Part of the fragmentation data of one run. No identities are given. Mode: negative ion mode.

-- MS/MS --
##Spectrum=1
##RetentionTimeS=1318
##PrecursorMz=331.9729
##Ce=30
61.987 4
68.995 3
106.985 5
112.985 25
115.845 4
115.920 5
128.009 100
169.998 9
195.996 5
217.979 33
222.866 15
255.245 4

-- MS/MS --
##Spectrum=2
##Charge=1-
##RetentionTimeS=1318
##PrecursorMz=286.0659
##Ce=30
68.994 23
106.985 9
112.984 100
217.979 6

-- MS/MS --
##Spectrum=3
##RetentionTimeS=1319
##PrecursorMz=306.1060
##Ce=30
61.987 100
224.866 2
247.979 2

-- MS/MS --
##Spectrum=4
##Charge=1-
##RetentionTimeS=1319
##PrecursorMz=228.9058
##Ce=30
68.994 26
87.055 5
112.984 100
113.034 7
115.050 7
196.916 8
201.099 2
228.906 7

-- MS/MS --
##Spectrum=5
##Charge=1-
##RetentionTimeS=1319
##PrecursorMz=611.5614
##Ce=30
57.999 2
67.951 3
77.966 2
91.021 10
93.017 100
112.984 3
117.954 2
206.219 3
224.041 9
254.923 3
257.855 2
316.997 2
349.710 3
473.564 3
522.187 3
527.754 3
591.555 9
611.560 74

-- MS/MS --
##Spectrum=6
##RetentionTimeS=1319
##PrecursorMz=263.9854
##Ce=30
61.987 13
112.984 3
128.009 100
169.998 14
195.997 2

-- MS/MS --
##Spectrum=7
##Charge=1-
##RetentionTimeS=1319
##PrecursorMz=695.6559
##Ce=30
65.923 5
91.021 14
93.017 100
170.160 7
179.124 5
195.226 5
299.835 7
327.967 5
499.861 7
515.924 5
675.648 7
695.654 65

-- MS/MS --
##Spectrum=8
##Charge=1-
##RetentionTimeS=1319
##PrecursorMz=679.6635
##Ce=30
53.077 14
58.993 14
72.992 48
75.007 55
81.967 14
85.043 15
91.021 46
164.020 17
230.895 17
258.320 16
412.228 17
502.481 22
679.661 100

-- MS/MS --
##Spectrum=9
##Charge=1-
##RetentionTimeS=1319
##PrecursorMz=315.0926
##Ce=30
68.995 22
112.984 100

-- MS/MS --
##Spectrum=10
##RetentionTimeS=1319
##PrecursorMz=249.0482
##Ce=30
68.994 10
112.984 79
154.973 100
249.046 11

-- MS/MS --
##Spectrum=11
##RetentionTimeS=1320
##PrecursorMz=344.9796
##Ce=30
68.994 28
112.984 100
115.919 6
134.950 6
280.983 100
325.254 6

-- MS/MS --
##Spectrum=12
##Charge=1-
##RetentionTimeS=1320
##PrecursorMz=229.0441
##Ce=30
68.994 28
87.055 6
112.984 100
113.034 6
115.050 7
196.915 9

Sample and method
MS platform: Thermo Q Exactive HF-X Orbitrap
Sample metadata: method: reversed phase C30, polarity switching; run type: pooled QC; chromatography: Reversed phase; Thermo Accucore C30 (150 x 2.1 mm, 2.6 µm); sec fraction: QC Pool; sample source: Plasma VLDL Fraction; material: Blood (plasma)
Dataset: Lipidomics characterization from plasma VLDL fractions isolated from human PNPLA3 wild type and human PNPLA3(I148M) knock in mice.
